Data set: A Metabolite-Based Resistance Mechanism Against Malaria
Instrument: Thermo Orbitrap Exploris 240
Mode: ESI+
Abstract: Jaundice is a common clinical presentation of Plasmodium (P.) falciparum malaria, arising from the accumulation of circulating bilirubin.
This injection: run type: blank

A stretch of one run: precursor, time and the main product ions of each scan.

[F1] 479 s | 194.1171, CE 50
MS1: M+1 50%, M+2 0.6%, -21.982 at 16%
m/z	Relative intensity
58.065	27.8
107.049	26.2
135.044	100.0
185.200	5.9
194.117	65.5

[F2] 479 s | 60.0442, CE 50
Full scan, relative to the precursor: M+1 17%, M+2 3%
m/z	Relative intensity
42.034	2.0
43.018	37.2
45.325	1.1
60.044	100.0

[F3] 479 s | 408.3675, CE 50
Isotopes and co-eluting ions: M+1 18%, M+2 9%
m/z	Relative intensity
56.370	72.4
65.391	93.2
75.840	77.1
94.806	84.8
94.845	100.0
95.406	87.8
95.413	91.1
118.529	83.3
165.983	97.8
243.649	82.4
350.519	97.9
378.222	80.7

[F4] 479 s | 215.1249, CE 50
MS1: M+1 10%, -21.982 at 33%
m/z	Relative intensity
75.274	98.6
81.194	98.1
83.681	100.0
189.877	98.4

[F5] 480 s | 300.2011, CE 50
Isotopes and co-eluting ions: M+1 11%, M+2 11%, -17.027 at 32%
m/z	Relative intensity
56.337	92.8
57.799	82.7
79.068	78.5
80.177	82.6
141.197	81.8
191.595	100.0
215.042	90.7

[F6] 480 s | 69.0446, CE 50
m/z	Relative intensity
50.984	9.4
69.045	100.0

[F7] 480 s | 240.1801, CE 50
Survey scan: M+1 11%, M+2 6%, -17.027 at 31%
m/z	Relative intensity
72.043	100.0
73.208	91.4
83.348	88.7
161.497	89.5
219.823	89.3

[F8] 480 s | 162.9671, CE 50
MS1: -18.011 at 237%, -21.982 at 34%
m/z	Relative intensity
61.821	95.2
127.339	88.3
159.473	100.0

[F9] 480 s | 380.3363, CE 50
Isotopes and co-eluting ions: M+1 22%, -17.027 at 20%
m/z	Relative intensity
51.049	81.8
62.982	100.0
98.238	78.1

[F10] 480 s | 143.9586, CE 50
m/z	Relative intensity
43.170	24.8
67.990	24.6
72.081	100.0

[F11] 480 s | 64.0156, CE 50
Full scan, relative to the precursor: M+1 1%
m/z	Relative intensity
40.837	80.6
41.343	83.4
42.464	82.6
45.419	87.2
46.475	75.3
47.614	85.4
49.405	81.3
49.819	77.5
50.003	68.9
50.454	76.7
51.285	75.0
52.822	100.0
53.971	80.0
53.975	80.0
55.069	86.7
56.087	87.3
59.857	87.3
60.566	76.2
61.542	80.7
61.871	79.7

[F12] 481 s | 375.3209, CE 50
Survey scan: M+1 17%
m/z	Relative intensity
60.996	89.2
68.917	91.8
92.182	100.0
100.122	88.1
131.567	98.8

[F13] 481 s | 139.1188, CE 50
m/z	Relative intensity
49.053	5.8
64.918	5.1
92.110	18.0
97.076	6.0
98.097	11.2
111.091	11.7
121.040	13.2
121.052	4.7
139.123	100.0

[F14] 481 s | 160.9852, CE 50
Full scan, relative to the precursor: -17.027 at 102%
m/z	Relative intensity
54.941	93.6
63.858	100.0

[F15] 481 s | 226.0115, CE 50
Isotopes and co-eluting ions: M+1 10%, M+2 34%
m/z	Relative intensity
80.729	88.2
200.995	100.0

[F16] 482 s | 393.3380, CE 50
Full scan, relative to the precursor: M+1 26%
m/z	Relative intensity
91.409	20.9
101.260	24.0
125.414	24.5
143.246	22.1
156.615	21.9
191.975	24.7
250.159	27.9
257.352	24.0
322.252	100.0

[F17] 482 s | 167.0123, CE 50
m/z	Relative intensity
84.960	100.0
133.071	54.7
139.123	56.9

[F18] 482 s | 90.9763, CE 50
m/z	Relative intensity
41.446	100.0
42.435	93.2
46.567	78.1
64.414	78.9

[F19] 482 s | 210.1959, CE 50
m/z	Relative intensity
59.549	97.5
59.837	92.5
60.094	100.0

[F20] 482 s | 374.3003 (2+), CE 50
m/z	Relative intensity
97.305	86.4
112.987	92.3
154.371	96.4
640.780	100.0

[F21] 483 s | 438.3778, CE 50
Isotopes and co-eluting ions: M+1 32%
m/z	Relative intensity
53.517	88.0
74.495	88.9
198.495	100.0

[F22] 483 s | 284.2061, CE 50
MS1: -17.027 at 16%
m/z	Relative intensity
50.625	93.2
62.578	92.7
89.664	96.0
178.007	100.0

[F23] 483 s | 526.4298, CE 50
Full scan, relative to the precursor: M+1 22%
m/z	Relative intensity
70.939	67.2
89.060	100.0
96.036	70.1
102.026	67.3
189.147	57.7
199.194	63.9
219.198	74.5
292.356	64.3
477.337	66.1

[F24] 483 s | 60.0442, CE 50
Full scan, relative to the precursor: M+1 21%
m/z	Relative intensity
42.034	1.8
43.018	35.6
52.956	1.1
60.044	100.0

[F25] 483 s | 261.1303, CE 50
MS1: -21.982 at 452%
m/z	Relative intensity
66.476	54.5
261.129	100.0

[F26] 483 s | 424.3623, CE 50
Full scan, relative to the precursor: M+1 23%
m/z	Relative intensity
60.579	91.5
70.701	100.0
127.150	93.6

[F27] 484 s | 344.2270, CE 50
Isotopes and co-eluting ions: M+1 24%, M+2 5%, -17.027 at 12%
m/z	Relative intensity
55.793	87.0
65.006	100.0
67.118	89.9
115.105	89.6
180.873	90.2
282.473	97.9

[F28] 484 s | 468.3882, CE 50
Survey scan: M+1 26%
m/z	Relative intensity
89.059	100.0
91.223	87.8
135.227	80.2
150.283	88.4
192.918	87.9
211.629	86.2

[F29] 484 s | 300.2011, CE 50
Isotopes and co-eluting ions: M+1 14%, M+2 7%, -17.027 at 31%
m/z	Relative intensity
157.505	91.8
214.259	84.4
292.223	100.0

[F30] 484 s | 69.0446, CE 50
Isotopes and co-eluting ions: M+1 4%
m/z	Relative intensity
48.295	9.5
51.754	8.7
61.019	10.2
61.578	9.8
63.879	8.9
69.045	100.0

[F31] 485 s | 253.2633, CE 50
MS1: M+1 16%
m/z	Relative intensity
53.718	26.7
58.251	31.2
141.211	28.6
253.263	100.0

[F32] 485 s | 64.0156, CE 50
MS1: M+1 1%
m/z	Relative intensity
42.486	79.0
43.155	85.2
44.258	82.5
44.293	80.0
44.591	82.0
47.096	84.8
48.173	85.2
49.121	88.8
49.861	83.1
50.465	81.0
52.286	87.5
54.003	72.3
58.376	81.1
60.019	86.9
61.071	76.3
61.283	79.6
62.437	100.0

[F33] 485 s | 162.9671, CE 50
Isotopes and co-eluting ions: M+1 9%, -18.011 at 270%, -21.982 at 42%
m/z	Relative intensity
49.016	100.0
103.603	85.0
138.108	90.8

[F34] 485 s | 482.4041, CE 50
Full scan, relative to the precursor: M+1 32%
m/z	Relative intensity
52.049	93.3
71.320	93.7
75.539	100.0
89.060	91.6

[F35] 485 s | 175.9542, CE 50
m/z	Relative intensity
41.795	90.5
44.613	93.7
49.465	93.2
60.633	86.8
87.506	76.6
136.610	100.0

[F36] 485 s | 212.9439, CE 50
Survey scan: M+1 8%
m/z	Relative intensity
54.050	84.9
57.573	77.4
59.935	100.0
69.050	92.2
78.292	94.2
91.767	86.6
98.630	85.2

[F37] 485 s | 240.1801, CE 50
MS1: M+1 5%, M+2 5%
m/z	Relative intensity
64.631	90.8
64.926	89.2
74.409	100.0

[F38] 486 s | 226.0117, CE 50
m/z	Relative intensity
62.093	79.2
73.977	79.7
79.919	71.4
94.056	100.0

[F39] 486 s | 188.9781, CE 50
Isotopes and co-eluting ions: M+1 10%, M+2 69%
m/z	Relative intensity
49.211	78.8
59.134	83.8
63.323	91.4
85.424	100.0
136.707	93.6

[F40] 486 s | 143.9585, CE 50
m/z	Relative intensity
57.655	24.5
72.081	100.0
81.759	30.6
89.788	23.4
90.544	25.0
96.258	29.7
